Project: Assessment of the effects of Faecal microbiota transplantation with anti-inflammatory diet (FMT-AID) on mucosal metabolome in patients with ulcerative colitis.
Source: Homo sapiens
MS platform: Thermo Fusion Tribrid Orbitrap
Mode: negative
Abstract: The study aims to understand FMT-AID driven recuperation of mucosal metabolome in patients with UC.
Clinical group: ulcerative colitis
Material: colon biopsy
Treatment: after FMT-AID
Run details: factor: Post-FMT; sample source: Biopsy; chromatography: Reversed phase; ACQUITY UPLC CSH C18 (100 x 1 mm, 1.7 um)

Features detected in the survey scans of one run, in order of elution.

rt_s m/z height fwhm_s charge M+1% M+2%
117 408.027 3.4e4 7 - - -
117 298.958 3.0e4 7 - - -
117 244.940 3.0e4 19 - - -
117 515.057 2.9e4 53 - - -
117 248.994 2.7e4 9 - - -
117 280.985 2.5e4 9 - - -
117 256.964 2.5e4 9 - - -
117 159.965 2.0e4 23 - - -
117 137.892 1.7e4 11 - - -
117 163.040 1.5e4 11 - - -
119 219.014 2.0e5 12 - - -
119 236.004 1.4e5 11 - - -
119 118.927 1.3e5 168 - - -
119 324.989 7.2e4 14 - - -
119 238.026 7.1e4 12 - - -
119 370.995 7.0e4 12 - - -
119 270.976 5.4e4 12 - - -
119 310.970 4.8e4 51 - - -
119 327.998 3.7e4 14 - - -
119 204.034 3.6e4 12 - - -
119 203.946 3.4e4 81 - - -
119 142.925 3.3e4 95 - - -
119 296.957 3.2e4 7 - - -
119 365.036 2.9e4 12 - - -
119 297.980 2.9e4 41 - - -
119 267.026 2.5e4 19 - - -
119 247.094 2.3e4 11 - - -
119 240.023 2.3e4 9 - - -
119 299.136 2.1e4 11 - - -
119 389.863 1.6e4 16 - - -
121 217.016 1.2e5 16 - - -
121 133.992 6.6e4 23 - - -
121 306.047 5.2e4 7 - - -
121 191.015 4.8e4 12 - - -
121 196.062 4.6e4 14 - - -
121 325.998 4.2e4 14 - - -
121 151.031 3.5e4 12 - - -
121 404.132 3.4e4 7 - - -
121 506.064 3.1e4 9 - - -
121 331.092 2.8e4 7 - - -
121 151.021 2.7e4 12 - - -
121 423.011 2.4e4 13 - - -
121 300.016 2.0e4 9 - - -
123 443.109 9.7e4 11 - - -
123 243.055 7.5e4 7 - - -
123 322.989 6.8e4 13 - - -
123 191.025 5.6e4 29 - - -
123 300.026 5.4e4 14 - - -
123 279.049 3.2e4 13 - - -
123 191.027 3.0e4 16 - - -
123 216.020 2.6e4 13 - - -
123 265.045 2.4e4 9 - - -
123 201.997 2.4e4 7 - - -
123 399.080 1.8e4 11 - - -
123 513.026 1.6e4 9 - - -
123 191.029 1.5e4 11 - - -
125 152.986 1.1e5 74 - - -
125 243.069 9.3e4 14 - - -
125 325.044 9.2e4 18 - - -
125 173.009 8.5e4 21 - - -
125 523.055 7.6e4 11 - - -
125 289.076 6.2e4 13 - - -
125 306.067 5.9e4 16 - - -
125 199.942 5.1e4 28 - - -
125 362.000 4.9e4 18 - - -
125 316.042 4.5e4 14 - - -
125 98.025 4.0e4 300 - - -
125 446.119 3.9e4 11 - - -
125 130.944 3.7e4 27 - - -
125 310.026 3.5e4 13 - - -
125 503.094 3.3e4 16 - - -
125 243.052 3.0e4 13 - - -
125 456.085 3.0e4 11 - - -
125 386.995 2.9e4 14 - - -
125 289.056 2.4e4 13 - - -
125 335.074 2.4e4 14 - - -
125 185.007 2.2e4 9 - - -
125 306.043 2.1e4 13 - - -
125 347.028 2.0e4 14 - - -
125 492.125 1.9e4 7 - - -
125 264.029 1.9e4 11 - - -
125 392.978 1.7e4 9 - - -
125 345.095 1.7e4 9 - - -
125 492.994 1.6e4 11 - - -
125 163.025 1.5e4 72 - - -
126 114.934 2.1e5 170 - - -
126 319.079 2.1e5 16 1 13 -
126 333.095 2.0e5 16 1 13 -
126 342.988 1.4e5 16 - - -
126 200.057 1.2e5 13 - - -
126 244.060 9.1e4 16 - - -
126 289.059 8.4e4 13 - - -
126 347.074 6.1e4 18 - - -
126 245.947 5.9e4 49 - - -
126 290.066 5.6e4 14 - - -
126 435.959 5.4e4 27 - - -
126 191.015 5.3e4 28 - - -
126 261.942 4.9e4 32 - - -
126 301.022 4.8e4 18 - - -
126 140.035 4.2e4 18 - - -
